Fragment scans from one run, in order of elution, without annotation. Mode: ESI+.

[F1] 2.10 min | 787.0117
787.0093 (207), 533.3394 (56), 532.3364 (999), 473.2631 (261)

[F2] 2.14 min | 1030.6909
1030.6879 (999), 1020.7261 (144), 1020.6912 (144), 1019.7312 (215), 1019.7150 (180), 1019.6747 (287), 1010.3396 (191), 532.3422 (623), 510.3936 (135), 510.3522 (135), 104.1065 (61)

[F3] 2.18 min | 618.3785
618.3794 (999), 533.3394 (205), 532.3365 (10), 531.2812 (19), 474.2679 (73), 473.2688 (24), 88.1134 (173)

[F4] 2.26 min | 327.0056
250.9996 (432), 228.0927 (120), 220.8849 (89), 215.0198 (49), 197.9340 (84), 175.0015 (286), 174.9918 (264), 152.0626 (74), 146.9210 (97), 98.9847 (999), 80.9716 (54)

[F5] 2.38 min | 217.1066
157.0188 (402), 98.9757 (999)

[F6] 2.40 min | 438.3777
438.3825 (999), 421.3577 (627), 378.0561 (178), 257.9674 (73), 253.1277 (200), 239.1482 (835), 235.1203 (35), 207.1155 (66), 195.1220 (56), 149.0577 (42), 133.0837 (188), 89.0617 (221)

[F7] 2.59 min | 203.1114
203.1154 (625), 185.0391 (163), 162.0128 (102), 143.0580 (763), 143.0388 (238), 143.0157 (191), 131.0522 (46), 128.9517 (181), 102.9551 (40), 102.0912 (81), 101.9501 (161), 101.0098 (721), 82.9988 (999), 82.9443 (109)

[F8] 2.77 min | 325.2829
325.2842 (999), 308.2614 (113), 308.1994 (34), 264.9844 (84), 242.1179 (60), 226.1817 (133), 224.0540 (38), 223.1043 (86), 208.1697 (354), 180.1725 (90), 127.0830 (51), 121.1037 (44), 88.1101 (62), 81.0731 (43)

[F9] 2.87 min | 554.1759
554.1772 (256), 537.1520 (89), 519.1397 (57), 371.1018 (999), 355.0713 (733), 297.0840 (57), 281.0520 (246), 266.9994 (217), 223.0641 (265), 207.0314 (108)

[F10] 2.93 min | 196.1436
196.1397 (131), 154.9764 (999), 113.9534 (814), 112.0571 (49), 71.9385 (79)

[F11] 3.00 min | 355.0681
355.0707 (999), 295.1960 (65), 294.9258 (153), 294.8529 (70), 292.8557 (120), 266.9995 (393), 250.9647 (167), 234.9523 (58), 234.9013 (158), 232.9517 (99), 207.9124 (62), 190.9109 (120), 128.9553 (68), 73.0494 (132)

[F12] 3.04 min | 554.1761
554.1746 (311), 537.1508 (120), 519.1435 (59), 371.1022 (999), 355.0694 (741), 341.0192 (46), 297.0823 (71), 281.0507 (223), 267.0006 (230), 223.0632 (255), 207.0317 (120)

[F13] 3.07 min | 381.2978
381.2977 (999), 364.2535 (22), 320.9798 (62), 279.0932 (29), 260.9568 (187), 251.0473 (21), 216.9372 (58), 214.9892 (40), 200.9685 (25), 195.1250 (55), 172.9855 (21), 172.9439 (109), 154.9332 (60), 102.1258 (32)

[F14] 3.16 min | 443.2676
443.2656 (999), 383.2508 (177), 323.2284 (42), 309.2099 (894)

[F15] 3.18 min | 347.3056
347.3085 (864), 330.0002 (220), 329.3093 (403), 329.2936 (999), 327.2918 (146), 254.0022 (257), 174.9924 (53), 139.0070 (143), 98.9830 (155), 96.0906 (178), 57.0675 (61)

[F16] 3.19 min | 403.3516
403.3547 (999), 329.1662 (197), 59.0633 (839)

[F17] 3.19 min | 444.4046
444.4078 (139), 427.3051 (50), 399.2642 (81), 399.2420 (117), 384.2503 (56), 384.2395 (58), 383.2401 (74), 310.2137 (999), 309.2108 (305), 100.1138 (270)

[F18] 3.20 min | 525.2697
525.2717 (56), 465.2506 (999), 391.2151 (268), 367.2871 (41), 212.9990 (84)

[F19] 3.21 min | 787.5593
787.5620 (781), 727.5374 (311), 653.5074 (79), 635.4988 (76), 443.2620 (999), 383.2469 (73), 309.2104 (177)

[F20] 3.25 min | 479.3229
479.3268 (999), 443.2625 (158), 443.2174 (49), 441.2125 (36), 419.2215 (201), 405.1818 (12), 383.2540 (23), 369.1723 (44), 309.2091 (223), 89.1162 (60), 88.1140 (289), 59.0642 (251)

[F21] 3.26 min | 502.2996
502.3053 (390), 485.3380 (279), 443.2802 (999), 443.2567 (566), 442.2039 (144), 442.0831 (177), 348.9273 (118), 309.2133 (964), 88.1179 (59)

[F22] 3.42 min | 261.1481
261.1515 (130), 220.0967 (45), 201.1019 (130), 201.0604 (98), 200.0641 (87), 160.0356 (233), 159.9953 (116), 159.0331 (174), 158.9955 (106), 141.0393 (155), 141.0055 (146), 140.0004 (277), 99.9800 (230), 98.9761 (999)

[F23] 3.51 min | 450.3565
432.0864 (88), 391.2871 (95), 149.0229 (81), 88.1128 (51), 60.0840 (187), 60.0671 (103), 59.0637 (999)

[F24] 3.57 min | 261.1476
201.0921 (128), 201.0497 (136), 160.0387 (257), 159.9937 (150), 159.0765 (114), 159.0349 (377), 158.9969 (235), 157.0156 (141), 147.0921 (109), 141.0417 (415), 141.0058 (348), 140.0042 (214), 99.9799 (772), 98.9763 (999)

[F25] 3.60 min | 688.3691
688.3739 (999), 671.3469 (965), 671.3074 (118), 551.2870 (718), 549.2868 (179), 549.2543 (85), 503.3167 (92), 465.1859 (81), 431.2282 (411), 413.2136 (105), 395.2051 (102), 285.1676 (188), 245.0998 (62), 105.0729 (148)

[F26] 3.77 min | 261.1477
244.1513 (156), 226.1438 (86), 201.1045 (141), 201.0645 (141), 178.0628 (171), 160.0367 (104), 160.0018 (167), 159.0329 (198), 158.9962 (90), 141.0413 (190), 141.0049 (85), 99.9790 (288), 98.9765 (999), 96.9568 (112)

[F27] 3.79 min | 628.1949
628.1933 (627), 611.1671 (54), 593.1555 (71), 445.1198 (263), 429.0895 (163), 371.1012 (999), 355.0697 (985), 341.0181 (197), 297.0841 (72), 281.0502 (209), 266.9978 (226), 223.0630 (251), 207.0314 (84)

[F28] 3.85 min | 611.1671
472.8151 (294), 371.1191 (174), 371.1003 (456), 371.0905 (304), 371.0736 (174), 356.0774 (681), 355.0805 (999), 355.0586 (340), 281.0396 (76), 266.9953 (516), 223.0625 (337)

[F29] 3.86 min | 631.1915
631.1942 (999), 596.1541 (110), 448.1221 (204), 432.0880 (108), 374.1012 (471), 373.1002 (412), 372.1042 (375), 371.1028 (150), 358.0696 (432), 357.0681 (370), 356.0713 (332), 355.0724 (142), 283.0497 (105), 223.0634 (129)

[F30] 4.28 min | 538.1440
538.1437 (373), 521.1185 (518), 503.1107 (89), 299.0643 (138), 297.0815 (102), 281.0506 (999), 223.0634 (999), 207.0329 (615), 191.0002 (40)

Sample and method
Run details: run type: standard; material: lipid standards; method: positive mode
Project: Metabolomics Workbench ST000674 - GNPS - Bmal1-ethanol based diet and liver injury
